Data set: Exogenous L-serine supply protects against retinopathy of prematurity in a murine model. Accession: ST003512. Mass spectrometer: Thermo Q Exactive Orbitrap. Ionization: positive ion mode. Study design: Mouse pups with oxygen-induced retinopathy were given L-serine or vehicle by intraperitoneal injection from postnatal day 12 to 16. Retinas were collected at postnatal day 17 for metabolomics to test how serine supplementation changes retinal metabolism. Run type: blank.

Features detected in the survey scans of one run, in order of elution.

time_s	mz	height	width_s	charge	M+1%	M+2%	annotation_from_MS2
1211	87.100	5.5e4	26	-	-	-
1221	120.048	9.7e4	274	-	-	-
1221	103.955	7.0e4	10	-	-	-
1226	103.955	8.3e4	10	-	-	-
1228	115.087	6.4e4	25	-	-	-
1229	116.071	2.8e5	26	1	4	-
1232	133.097	3.0e5	25	1	5	-
1236	70.066	9.2e4	79	-	-	-
1242	103.955	7.3e4	10	-	-	-
1254	88.076	1.2e5	237	-	-	-
1268	103.955	8.1e4	14	-	-	-
1269	162.929	5.5e4	64	-	-	-
1275	229.050	5.3e5	259	-	-	-
1276	87.092	1.8e5	158	1	4	-
1276	234.917	7.4e4	51	-	-	-
1277	202.921	7.4e4	59	-	-	-
1294	176.875	1.6e5	10	-	-	-
1294	245.023	1.1e5	67	1	8	9
1295	160.901	6.4e5	17	1	1	12
1297	266.865	1.1e5	46	-	-	-
1300	94.930	2.2e5	35	-	-	-
1300	306.857	9.0e4	37	-	-	-
1300	263.082	6.2e4	67	-	-	-
1301	175.144	5.7e4	66	-	-	-
1304	103.955	8.1e4	19	-	-	-
1305	290.883	1.6e5	33	-	-	-
1307	144.927	1.5e6	36	1	1	7
1307	380.873	5.8e4	20	-	-	-
1308	128.953	3.0e6	20	1	1	1
1308	78.956	3.5e5	25	-	-	-
1308	184.919	9.4e4	42	-	-	-
1309	234.917	3.0e5	22	1	2	-
1309	168.946	1.6e5	18	-	-	-
1309	340.881	1.0e5	18	-	-	-
1311	250.891	2.1e5	36	1	3	-
1311	274.909	2.0e5	20	-	-	-
1311	356.855	1.0e5	26	-	-	-
1314	396.848	6.5e4	26	-	-	-
1325	103.955	8.1e4	21	-	-	-
1344	130.086	3.8e5	18	1	5	-
1345	147.112	5.9e5	20	1	5	-
1345	84.081	2.6e5	18	1	4	-
1345	155.127	2.0e5	17	-	-	-
1345	137.103	9.8e4	18	-	-	-
1345	103.955	7.7e4	13	-	-	-
1347	90.095	9.0e4	17	-	-	-
1352	175.160	5.7e4	11	-	-	-
1355	116.071	6.5e4	33	-	-	-
1357	175.118	6.8e6	28	1	6	-	Arginine, C6H14N4O2 [M+H]+
1357	158.092	8.8e4	26	1	7	-
1357	184.130	6.2e4	28	-	-	-
1358	176.116	8.0e4	28	-	-	-
1359	185.127	5.9e6	26	1	0	-
1359	130.097	9.3e4	26	-	-	-
1361	184.123	2.6e5	25	-	-	-
1361	138.105	7.1e4	23	-	-	-
1361	167.103	6.1e4	23	-	-	-
1361	175.076	5.7e4	11	-	-	-
1365	103.955	7.6e4	19	-	-	-
1372	103.955	6.9e4	10	-	-	-
1395	103.955	6.4e4	8	-	-	-
1395	189.159	5.4e4	43	-	-	-
1401	161.128	3.9e5	27	1	7	-
1402	246.180	3.5e5	22	1	10	-
1431	103.955	6.6e4	14	-	-	-
1453	103.955	6.2e4	15	-	-	-
1483	103.955	6.3e4	11	-	-	-
1515	103.955	5.8e4	14	-	-	-
1531	103.955	6.0e4	18	-	-	-
1577	103.955	5.7e4	10	-	-	-
1588	103.955	5.8e4	8	-	-	-
1621	103.955	5.6e4	23	-	-	-
